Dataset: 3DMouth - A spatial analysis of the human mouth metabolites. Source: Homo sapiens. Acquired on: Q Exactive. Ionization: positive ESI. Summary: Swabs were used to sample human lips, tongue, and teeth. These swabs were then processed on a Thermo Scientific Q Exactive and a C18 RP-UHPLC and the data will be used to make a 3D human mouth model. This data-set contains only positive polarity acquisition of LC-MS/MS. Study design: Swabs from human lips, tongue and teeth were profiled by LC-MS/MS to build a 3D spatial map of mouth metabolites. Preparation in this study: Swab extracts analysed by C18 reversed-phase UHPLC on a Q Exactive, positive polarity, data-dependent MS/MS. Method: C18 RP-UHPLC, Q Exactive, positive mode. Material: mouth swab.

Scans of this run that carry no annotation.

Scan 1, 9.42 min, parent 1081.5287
```
89.060	9.5
95.016	5.1
103.076	100.0
104.079	8.0
133.086	4.8
147.047	6.0
147.101	20.6
225.042	4.4
255.231	5.4
309.277	6.4
1081.525	78.0
```

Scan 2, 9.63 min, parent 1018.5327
```
87.045	4.9
89.060	11.3
91.058	6.3
95.016	4.7
103.076	100.0
104.079	4.7
115.076	4.3
117.091	4.5
133.086	5.4
147.047	9.7
147.101	25.7
167.055	7.6
191.073	4.2
221.085	4.1
225.043	4.5
239.095	19.0
299.061	11.7
```

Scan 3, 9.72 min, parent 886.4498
```
89.060	6.2
91.058	4.3
95.016	4.1
103.076	100.0
104.079	4.4
147.047	11.8
147.101	21.9
167.055	6.4
191.073	4.1
225.043	4.5
237.079	4.6
239.095	14.5
299.061	10.0
```

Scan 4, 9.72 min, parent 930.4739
```
87.045	4.4
89.060	9.5
91.058	5.4
95.016	4.4
103.076	100.0
104.080	5.0
133.086	4.8
147.047	10.3
147.102	24.8
167.055	6.5
225.043	5.3
237.083	4.2
239.095	14.7
299.062	11.5
```

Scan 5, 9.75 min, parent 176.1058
```
82.053	28.7
93.045	8.1
94.053	16.9
95.061	19.2
108.068	8.8
120.056	5.7
122.071	4.7
134.071	53.3
135.079	100.0
136.074	5.7
136.086	10.4
137.082	4.0
153.089	6.4
161.082	7.5
176.106	56.9
```

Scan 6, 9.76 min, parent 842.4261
```
89.060	6.0
91.058	4.4
95.017	4.7
103.076	100.0
104.079	5.2
147.047	9.3
147.103	23.2
167.055	6.1
191.073	4.5
225.046	5.1
237.079	5.5
239.095	11.7
299.061	9.6
```

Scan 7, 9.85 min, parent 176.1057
```
82.053	31.8
93.045	8.2
94.053	14.4
95.061	20.2
108.068	9.2
110.072	4.3
120.056	6.2
122.071	5.4
134.071	53.4
135.079	100.0
136.074	6.2
136.086	11.7
137.082	5.0
149.082	4.2
153.090	5.1
161.082	8.3
176.106	56.7
```

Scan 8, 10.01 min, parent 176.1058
```
82.053	30.3
93.045	6.8
94.053	14.3
95.061	19.4
108.068	8.5
120.056	5.5
122.071	4.6
134.071	50.1
135.079	100.0
136.074	5.7
136.085	10.2
137.082	4.4
153.090	7.0
161.082	7.8
176.106	62.5
```

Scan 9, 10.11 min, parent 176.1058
```
82.053	34.0
83.061	4.4
93.045	7.8
94.053	15.5
95.061	21.7
108.068	8.9
120.056	6.1
122.071	5.5
134.071	51.7
135.079	100.0
136.074	6.9
136.086	12.4
137.082	5.2
149.082	4.2
153.089	5.8
161.082	9.3
176.106	62.0
```

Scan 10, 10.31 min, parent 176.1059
```
82.053	32.8
83.061	4.2
93.045	8.1
94.053	17.2
95.061	22.4
108.069	9.6
110.072	4.8
120.056	6.9
122.071	5.6
134.071	57.0
135.079	100.0
136.074	7.2
136.086	12.9
137.082	6.1
149.082	4.9
153.090	6.0
161.082	9.3
176.106	57.5
```

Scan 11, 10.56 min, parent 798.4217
```
89.061	12.2
91.058	5.6
95.016	8.8
103.076	100.0
104.079	5.9
133.088	6.4
147.047	8.9
147.101	19.1
167.056	5.0
225.043	6.5
299.066	4.0
```

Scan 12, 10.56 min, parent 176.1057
```
82.053	29.4
93.045	8.3
94.053	16.7
95.061	20.4
108.068	9.1
110.072	4.3
120.056	6.2
122.071	4.8
134.071	57.9
135.079	100.0
136.074	5.5
136.086	11.7
137.082	4.6
149.082	4.4
153.090	5.4
161.082	7.9
176.106	53.6
```

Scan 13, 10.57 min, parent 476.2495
```
111.045	15.3
127.077	4.3
155.072	100.0
156.076	6.6
173.081	23.2
200.240	72.6
201.244	19.4
217.111	18.3
261.138	4.9
389.188	15.4
433.207	71.6
434.217	16.4
```

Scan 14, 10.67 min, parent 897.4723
```
87.045	4.1
89.060	10.6
91.058	4.5
95.016	7.0
103.076	100.0
104.080	6.6
133.088	5.8
147.047	6.8
147.103	16.4
225.042	5.1
299.061	4.2
309.278	17.9
```

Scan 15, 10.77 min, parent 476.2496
```
155.072	52.0
173.083	10.2
200.237	100.0
201.244	21.1
217.111	10.1
242.286	4.3
389.189	10.5
433.206	44.3
434.211	13.2
```

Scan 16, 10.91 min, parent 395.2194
```
116.972	44.0
130.161	43.6
158.997	26.3
173.011	53.2
174.990	72.8
177.008	42.3
187.028	25.9
189.006	88.2
313.173	28.2
330.819	62.3
331.178	100.0
332.186	28.9
332.821	47.5
333.178	24.9
349.189	81.7
350.787	34.9
351.188	26.0
367.205	33.4
```

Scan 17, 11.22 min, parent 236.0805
```
84.960	13.3
111.045	10.2
113.965	9.4
155.070	57.5
155.977	7.8
163.028	29.8
169.933	13.3
181.041	8.5
183.915	20.6
201.922	27.3
203.939	18.5
213.922	100.0
214.085	23.0
214.926	9.3
219.936	10.5
229.078	8.0
231.933	21.2
236.080	79.8
```

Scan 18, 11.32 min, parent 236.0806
```
111.046	5.3
113.965	6.6
155.070	31.2
159.069	5.4
163.027	11.7
169.935	13.4
173.083	5.3
183.915	22.8
185.930	5.1
193.100	4.9
201.922	23.8
203.938	17.7
213.922	100.0
214.085	15.5
214.927	7.1
219.937	10.1
231.933	16.9
236.080	39.9
```

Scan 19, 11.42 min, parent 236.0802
```
84.961	4.6
87.045	4.4
111.045	5.0
113.965	4.8
155.070	29.3
163.030	11.8
169.933	18.4
183.912	23.7
185.931	5.9
193.100	5.7
201.923	22.8
203.938	17.2
213.922	100.0
214.089	8.0
214.927	6.6
219.933	13.5
231.933	17.7
236.080	32.5
```

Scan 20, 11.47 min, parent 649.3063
```
111.045	11.3
155.070	100.0
156.075	4.5
173.081	21.6
217.107	25.6
535.765	4.6
```

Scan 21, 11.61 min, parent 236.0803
```
84.961	4.6
111.046	4.8
155.070	27.4
156.076	4.5
163.028	13.6
169.933	13.3
173.083	5.7
183.912	24.3
185.930	5.6
201.922	26.8
203.938	21.2
213.922	100.0
214.085	9.9
214.926	8.7
219.933	9.0
231.937	15.0
236.080	33.0
```

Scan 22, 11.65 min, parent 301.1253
```
84.961	2.5
136.063	2.9
206.892	2.6
213.908	3.1
242.213	2.2
251.888	12.9
254.852	10.7
257.101	2.9
277.866	3.8
301.125	100.0
```

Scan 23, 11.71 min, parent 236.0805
```
84.961	4.8
111.046	5.2
155.072	25.7
156.076	4.4
163.028	12.3
169.933	14.9
173.083	5.7
183.912	24.6
185.930	5.3
193.100	4.2
201.923	24.3
203.938	19.6
213.922	100.0
214.086	12.0
214.927	7.2
219.937	8.9
231.933	15.3
236.080	31.4
```

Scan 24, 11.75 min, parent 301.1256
```
81.071	2.7
84.961	5.0
131.092	2.6
155.072	3.3
195.898	4.0
206.890	3.0
233.101	3.2
243.963	2.7
251.889	11.2
254.851	10.1
268.856	3.1
269.855	3.4
277.870	3.7
301.125	100.0
```

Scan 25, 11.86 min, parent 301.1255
```
94.059	2.4
110.966	3.4
155.071	4.1
246.775	2.8
251.889	4.1
254.891	3.8
256.856	3.8
268.856	4.4
301.125	100.0
```

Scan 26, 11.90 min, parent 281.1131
```
84.961	5.4
87.045	5.0
89.060	30.5
107.072	27.2
147.057	12.9
149.073	4.7
175.053	14.7
193.100	20.0
219.076	100.0
220.083	19.2
236.881	4.8
237.087	34.4
259.898	4.5
```

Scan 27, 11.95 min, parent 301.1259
```
84.961	3.0
89.373	2.5
115.389	2.4
132.676	2.8
216.971	2.7
301.125	100.0
```
